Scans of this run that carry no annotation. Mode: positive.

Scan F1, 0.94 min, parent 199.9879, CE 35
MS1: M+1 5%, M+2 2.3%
<mz>158.9505 158.0621 159.9939</mz>
<y>1.00 0.19 0.05</y>

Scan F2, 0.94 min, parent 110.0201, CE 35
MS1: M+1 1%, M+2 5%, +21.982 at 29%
<mz>107.9979 105.9303 66.0871 86.0327</mz>
<y>1.00 0.71 0.48 0.38</y>

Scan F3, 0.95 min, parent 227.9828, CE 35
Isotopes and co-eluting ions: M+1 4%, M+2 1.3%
<mz>186.9655</mz>
<y>1.00</y>

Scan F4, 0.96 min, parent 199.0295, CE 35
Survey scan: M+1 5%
<mz>157.9980 153.0144 100.1053 181.0519</mz>
<y>1.00 0.06 0.05 0.04</y>

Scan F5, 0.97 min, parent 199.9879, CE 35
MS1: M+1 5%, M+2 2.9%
<mz>159.0056 158.1549 159.9506</mz>
<y>1.00 0.26 0.04</y>

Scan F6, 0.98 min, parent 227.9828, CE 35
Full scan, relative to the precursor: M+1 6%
<mz>186.9689</mz>
<y>1.00</y>

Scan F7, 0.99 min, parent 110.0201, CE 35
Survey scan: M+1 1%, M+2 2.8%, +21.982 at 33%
<mz>104.9400 108.0481 66.0627 71.0448</mz>
<y>1.00 0.65 0.17 0.12</y>

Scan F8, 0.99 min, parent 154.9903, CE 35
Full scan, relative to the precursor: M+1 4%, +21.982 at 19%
<mz>113.9569 96.9973 110.9942</mz>
<y>1.00 0.22 0.08</y>

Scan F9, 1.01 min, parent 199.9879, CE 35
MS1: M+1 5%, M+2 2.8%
<mz>158.9833 158.0146 160.0381</mz>
<y>1.00 0.19 0.03</y>

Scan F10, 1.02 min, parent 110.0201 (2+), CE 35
<mz>89.6469 98.4093</mz>
<y>1.00 0.21</y>

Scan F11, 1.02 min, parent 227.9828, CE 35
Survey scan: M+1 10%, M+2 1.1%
<mz>186.9718</mz>
<y>1.00</y>

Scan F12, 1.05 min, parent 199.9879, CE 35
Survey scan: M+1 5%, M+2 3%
<mz>159.0104 158.1620 160.0170</mz>
<y>1.00 0.26 0.04</y>

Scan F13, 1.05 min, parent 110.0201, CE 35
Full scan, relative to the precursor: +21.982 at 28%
<mz>106.0307 106.9259 82.0244</mz>
<y>1.00 0.56 0.49</y>

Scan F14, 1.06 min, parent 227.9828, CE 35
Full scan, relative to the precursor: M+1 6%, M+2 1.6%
<mz>186.9374</mz>
<y>1.00</y>

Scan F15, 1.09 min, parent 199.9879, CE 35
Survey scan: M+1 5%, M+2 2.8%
<mz>158.9911 158.0225 160.1046</mz>
<y>1.00 0.18 0.06</y>

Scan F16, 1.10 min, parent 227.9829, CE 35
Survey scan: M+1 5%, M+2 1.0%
<mz>186.9091</mz>
<y>1.00</y>

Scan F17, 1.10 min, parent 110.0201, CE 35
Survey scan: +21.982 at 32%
<mz>104.9077 83.0547 108.0767 66.0996 106.8929 78.0791</mz>
<y>1.00 0.42 0.42 0.19 0.11 0.09</y>

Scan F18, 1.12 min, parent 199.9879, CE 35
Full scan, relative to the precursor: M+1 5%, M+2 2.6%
<mz>159.0326 158.0118 160.0151 154.9908</mz>
<y>1.00 0.19 0.05 0.03</y>

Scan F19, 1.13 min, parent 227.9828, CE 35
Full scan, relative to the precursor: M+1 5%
<mz>186.9629</mz>
<y>1.00</y>

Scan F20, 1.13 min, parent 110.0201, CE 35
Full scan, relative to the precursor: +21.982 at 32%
<mz>69.0022 108.0484 101.1003</mz>
<y>1.00 0.80 0.78</y>

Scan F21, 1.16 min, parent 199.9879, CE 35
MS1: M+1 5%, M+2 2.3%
<mz>158.9967 158.0182 160.0462 154.9854</mz>
<y>1.00 0.19 0.06 0.04</y>

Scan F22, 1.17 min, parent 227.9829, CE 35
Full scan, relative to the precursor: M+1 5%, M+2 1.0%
<mz>186.9534</mz>
<y>1.00</y>

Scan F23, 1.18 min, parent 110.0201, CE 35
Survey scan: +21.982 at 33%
<mz>89.6013 98.3657</mz>
<y>1.00 0.21</y>

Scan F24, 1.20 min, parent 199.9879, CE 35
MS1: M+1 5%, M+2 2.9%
<mz>159.0092 158.0191 159.9878</mz>
<y>1.00 0.18 0.07</y>

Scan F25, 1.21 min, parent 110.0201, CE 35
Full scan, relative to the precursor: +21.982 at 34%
<mz>89.6461 98.4245</mz>
<y>1.00 0.23</y>

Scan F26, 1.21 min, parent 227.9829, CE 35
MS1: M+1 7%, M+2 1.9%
<mz>186.9293</mz>
<y>1.00</y>

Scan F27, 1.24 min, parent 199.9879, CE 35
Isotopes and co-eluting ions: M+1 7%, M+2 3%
<mz>159.0019 158.1232 159.9888 155.1136</mz>
<y>1.00 0.23 0.07 0.04</y>

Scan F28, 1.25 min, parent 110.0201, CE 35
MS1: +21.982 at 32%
<mz>53.0294 68.9641 104.9420</mz>
<y>1.00 0.91 0.88</y>

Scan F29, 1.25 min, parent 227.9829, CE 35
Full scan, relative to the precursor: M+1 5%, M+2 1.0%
<mz>186.9765</mz>
<y>1.00</y>

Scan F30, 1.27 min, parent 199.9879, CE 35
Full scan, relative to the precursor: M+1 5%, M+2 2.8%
<mz>159.0016 158.1839 159.9706</mz>
<y>1.00 0.27 0.08</y>

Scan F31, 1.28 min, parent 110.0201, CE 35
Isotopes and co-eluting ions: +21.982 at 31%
<mz>89.5764 98.4550</mz>
<y>1.00 0.25</y>

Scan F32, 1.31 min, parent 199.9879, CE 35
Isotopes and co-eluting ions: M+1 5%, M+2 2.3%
<mz>158.9755 158.0124 159.9841 155.1157</mz>
<y>1.00 0.20 0.06 0.03</y>

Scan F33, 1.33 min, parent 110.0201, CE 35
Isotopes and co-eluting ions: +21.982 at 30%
<mz>89.6541 98.5160</mz>
<y>1.00 0.20</y>

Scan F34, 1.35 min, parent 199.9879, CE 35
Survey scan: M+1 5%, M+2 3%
<mz>159.1145 158.0053</mz>
<y>1.00 0.12</y>

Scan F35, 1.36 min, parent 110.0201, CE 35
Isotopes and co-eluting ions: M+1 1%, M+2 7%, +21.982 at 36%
<mz>69.0801 108.0170 105.0674 66.0023</mz>
<y>1.00 0.71 0.20 0.12</y>

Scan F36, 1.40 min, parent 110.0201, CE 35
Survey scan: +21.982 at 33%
<mz>89.6359 98.4489</mz>
<y>1.00 0.23</y>

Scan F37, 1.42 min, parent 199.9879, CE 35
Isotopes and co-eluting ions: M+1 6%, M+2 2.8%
<mz>158.9577 158.1876 159.9766</mz>
<y>1.00 0.25 0.06</y>

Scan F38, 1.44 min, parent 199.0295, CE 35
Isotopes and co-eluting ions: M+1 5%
<mz>157.9706 74.0865 100.1224 153.1428 181.1341</mz>
<y>1.00 0.21 0.07 0.05 0.05</y>

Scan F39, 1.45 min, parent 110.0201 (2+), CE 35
<mz>89.6029 98.4323</mz>
<y>1.00 0.22</y>

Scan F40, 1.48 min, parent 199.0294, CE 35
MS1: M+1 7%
<mz>157.9601 74.0606 153.0900 181.1707</mz>
<y>1.00 0.19 0.05 0.04</y>

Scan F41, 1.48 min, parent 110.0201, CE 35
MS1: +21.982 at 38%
<mz>108.1420 82.0483 65.8957 68.9996 102.1289</mz>
<y>1.00 0.60 0.56 0.21 0.12</y>

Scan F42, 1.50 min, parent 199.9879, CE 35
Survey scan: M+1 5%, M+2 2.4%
<mz>158.9874 158.1538 160.0816</mz>
<y>1.00 0.25 0.07</y>

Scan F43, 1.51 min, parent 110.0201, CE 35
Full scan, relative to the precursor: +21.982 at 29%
<mz>89.6691 98.4816</mz>
<y>1.00 0.22</y>

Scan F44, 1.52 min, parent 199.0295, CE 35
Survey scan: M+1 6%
<mz>158.0134 153.0565 181.0984</mz>
<y>1.00 0.07 0.05</y>

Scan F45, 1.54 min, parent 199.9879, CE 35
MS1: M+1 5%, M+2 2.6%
<mz>158.9880 158.1557 159.9718 155.0804</mz>
<y>1.00 0.28 0.08 0.04</y>

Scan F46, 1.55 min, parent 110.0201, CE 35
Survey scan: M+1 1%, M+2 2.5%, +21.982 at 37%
<mz>106.9974 91.9718 54.9464 108.0924</mz>
<y>1.00 0.41 0.12 0.11</y>

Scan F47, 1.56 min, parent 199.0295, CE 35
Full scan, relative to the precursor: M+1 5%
<mz>157.9810 100.1360 153.1403 181.0963</mz>
<y>1.00 0.08 0.06 0.04</y>

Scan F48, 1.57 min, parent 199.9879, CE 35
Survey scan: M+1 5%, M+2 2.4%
<mz>158.9940 158.1438 160.0246 155.1052</mz>
<y>1.00 0.25 0.08 0.05</y>

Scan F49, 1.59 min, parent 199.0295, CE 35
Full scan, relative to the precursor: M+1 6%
<mz>157.9785 74.0385 100.0232 153.0211 181.1567</mz>
<y>1.00 0.19 0.06 0.05 0.04</y>

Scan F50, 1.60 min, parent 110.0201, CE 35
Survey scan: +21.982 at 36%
<mz>107.0233 106.0179 105.0774 78.9291 81.9838</mz>
<y>1.00 0.45 0.32 0.30 0.24</y>

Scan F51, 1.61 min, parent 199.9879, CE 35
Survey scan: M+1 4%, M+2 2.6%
<mz>159.0056 158.1893 159.9451</mz>
<y>1.00 0.28 0.04</y>

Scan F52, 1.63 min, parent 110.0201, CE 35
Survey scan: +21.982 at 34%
<mz>106.9260 82.1093 69.0960</mz>
<y>1.00 0.13 0.04</y>

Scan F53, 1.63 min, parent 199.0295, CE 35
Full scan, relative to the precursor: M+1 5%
<mz>157.9884 100.1000 153.0365 181.1755</mz>
<y>1.00 0.06 0.06 0.04</y>

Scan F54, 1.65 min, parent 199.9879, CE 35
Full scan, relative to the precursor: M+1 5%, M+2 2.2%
<mz>159.0039 158.1339 159.9799</mz>
<y>1.00 0.25 0.08</y>

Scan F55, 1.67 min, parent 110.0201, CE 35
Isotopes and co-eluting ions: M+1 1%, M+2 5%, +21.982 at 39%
<mz>89.6001 98.3753</mz>
<y>1.00 0.25</y>

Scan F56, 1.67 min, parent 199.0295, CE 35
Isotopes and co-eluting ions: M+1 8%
<mz>157.9625 74.0531 153.0913 181.0671</mz>
<y>1.00 0.19 0.05 0.04</y>

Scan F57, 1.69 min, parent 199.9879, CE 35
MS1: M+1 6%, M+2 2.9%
<mz>158.9648 158.1846 160.0683 155.0438</mz>
<y>1.00 0.30 0.08 0.03</y>

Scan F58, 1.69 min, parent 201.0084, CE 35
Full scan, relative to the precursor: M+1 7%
<mz>159.9620 155.0029 159.0598 183.0181 185.8263</mz>
<y>1.00 0.83 0.26 0.20 0.17</y>

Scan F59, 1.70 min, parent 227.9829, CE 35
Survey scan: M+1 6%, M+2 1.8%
<mz>186.9881</mz>
<y>1.00</y>

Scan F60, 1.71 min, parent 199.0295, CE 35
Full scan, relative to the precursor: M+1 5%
<mz>157.9920 153.0684 181.1558</mz>
<y>1.00 0.06 0.04</y>

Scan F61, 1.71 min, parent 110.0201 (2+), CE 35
<mz>89.5358 98.3881</mz>
<y>1.00 0.25</y>

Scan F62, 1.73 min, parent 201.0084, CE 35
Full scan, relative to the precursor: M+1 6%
<mz>159.9844 155.0006 159.1898 182.9904 185.9875</mz>
<y>1.00 0.63 0.24 0.15 0.11</y>

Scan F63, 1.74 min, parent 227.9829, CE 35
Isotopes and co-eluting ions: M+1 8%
<mz>186.9829</mz>
<y>1.00</y>

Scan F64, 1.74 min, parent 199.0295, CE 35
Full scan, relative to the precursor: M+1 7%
<mz>157.9959 74.0872 100.0714 153.1326 181.1026</mz>
<y>1.00 0.18 0.08 0.06 0.04</y>

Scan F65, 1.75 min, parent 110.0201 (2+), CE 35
<mz>89.6101 98.4741</mz>
<y>1.00 0.23</y>

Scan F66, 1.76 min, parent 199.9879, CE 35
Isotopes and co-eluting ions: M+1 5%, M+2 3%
<mz>159.0176 158.1396 159.9645 155.1667</mz>
<y>1.00 0.25 0.06 0.03</y>

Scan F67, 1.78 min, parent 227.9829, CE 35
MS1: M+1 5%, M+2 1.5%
<mz>187.0400</mz>
<y>1.00</y>

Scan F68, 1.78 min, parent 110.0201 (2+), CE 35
<mz>89.6132 98.4316</mz>
<y>1.00 0.21</y>

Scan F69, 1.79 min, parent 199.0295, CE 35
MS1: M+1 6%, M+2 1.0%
<mz>158.0665 74.0661 100.0842 153.1247 181.1392</mz>
<y>1.00 0.20 0.07 0.06 0.04</y>

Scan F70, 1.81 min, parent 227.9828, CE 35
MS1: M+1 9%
<mz>187.0144</mz>
<y>1.00</y>

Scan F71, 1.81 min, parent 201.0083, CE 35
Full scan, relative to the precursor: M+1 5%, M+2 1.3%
<mz>154.9937 159.9947 159.0381 182.9910 185.8215</mz>
<y>1.00 0.97 0.25 0.23 0.18</y>

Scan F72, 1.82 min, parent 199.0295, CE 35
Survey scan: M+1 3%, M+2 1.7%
<mz>158.0204 74.0854 153.0742 180.9825</mz>
<y>1.00 0.21 0.05 0.04</y>

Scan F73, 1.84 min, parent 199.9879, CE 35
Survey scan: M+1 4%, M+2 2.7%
<mz>158.9823 158.0097 160.0108 155.0354</mz>
<y>1.00 0.19 0.06 0.03</y>

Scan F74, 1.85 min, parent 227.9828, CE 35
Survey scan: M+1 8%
<mz>186.9754</mz>
<y>1.00</y>

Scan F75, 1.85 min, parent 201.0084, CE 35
<mz>159.9915 155.0487 159.0125 183.0382 185.9103 178.0207</mz>
<y>1.00 0.59 0.17 0.15 0.10 0.04</y>

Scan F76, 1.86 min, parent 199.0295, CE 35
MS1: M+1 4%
<mz>158.0096 74.0845 100.0961 153.0146 181.1351</mz>
<y>1.00 0.20 0.06 0.06 0.04</y>

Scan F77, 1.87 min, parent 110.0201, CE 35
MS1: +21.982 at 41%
<mz>100.9283 66.0456 81.0046</mz>
<y>1.00 0.28 0.18</y>

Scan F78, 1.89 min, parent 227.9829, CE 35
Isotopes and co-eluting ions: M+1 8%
<mz>186.9343</mz>
<y>1.00</y>

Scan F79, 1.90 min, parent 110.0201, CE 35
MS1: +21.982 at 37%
<mz>89.5904 98.4646</mz>
<y>1.00 0.25</y>

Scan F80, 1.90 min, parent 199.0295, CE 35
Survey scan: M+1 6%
<mz>158.0075 74.0899 153.1023 181.0430</mz>
<y>1.00 0.23 0.06 0.05</y>

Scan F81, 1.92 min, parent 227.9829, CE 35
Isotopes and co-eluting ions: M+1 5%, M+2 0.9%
<mz>187.0472</mz>
<y>1.00</y>

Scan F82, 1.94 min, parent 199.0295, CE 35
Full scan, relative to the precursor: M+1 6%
<mz>157.9908 100.0944 181.0888 153.1419 178.2140</mz>
<y>1.00 0.08 0.06 0.04 0.03</y>

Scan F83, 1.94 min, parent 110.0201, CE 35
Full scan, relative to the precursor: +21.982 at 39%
<mz>89.7143 98.5027</mz>
<y>1.00 0.25</y>

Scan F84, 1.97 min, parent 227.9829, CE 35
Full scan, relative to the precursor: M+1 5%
<mz>187.0370</mz>
<y>1.00</y>

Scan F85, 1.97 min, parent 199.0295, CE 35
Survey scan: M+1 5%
<mz>157.9887 74.0917 100.0867 153.1016 181.1405</mz>
<y>1.00 0.19 0.06 0.05 0.04</y>

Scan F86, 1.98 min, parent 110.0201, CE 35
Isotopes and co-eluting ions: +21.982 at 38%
<mz>69.0478 104.0164 107.1152</mz>
<y>1.00 0.40 0.20</y>

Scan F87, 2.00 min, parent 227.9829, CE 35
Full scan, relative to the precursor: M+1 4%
<mz>186.9418</mz>
<y>1.00</y>

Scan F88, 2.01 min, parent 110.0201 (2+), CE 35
<mz>89.6150 98.4505</mz>
<y>1.00 0.23</y>

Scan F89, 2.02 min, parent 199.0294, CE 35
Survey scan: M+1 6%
<mz>158.0177 100.1386 153.1426 181.1048</mz>
<y>1.00 0.07 0.05 0.04</y>

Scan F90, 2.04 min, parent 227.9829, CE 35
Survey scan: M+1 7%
<mz>186.9568</mz>
<y>1.00</y>

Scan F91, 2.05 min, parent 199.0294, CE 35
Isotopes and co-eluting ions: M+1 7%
<mz>158.0740 100.1201 153.0377 181.1082</mz>
<y>1.00 0.09 0.05 0.04</y>

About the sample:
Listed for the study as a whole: Physcomitrium patens, blank sample
Mass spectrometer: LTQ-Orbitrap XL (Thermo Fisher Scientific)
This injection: strain: Gransden; tissue: gametophore; organism: Physcomitrium patens
Title: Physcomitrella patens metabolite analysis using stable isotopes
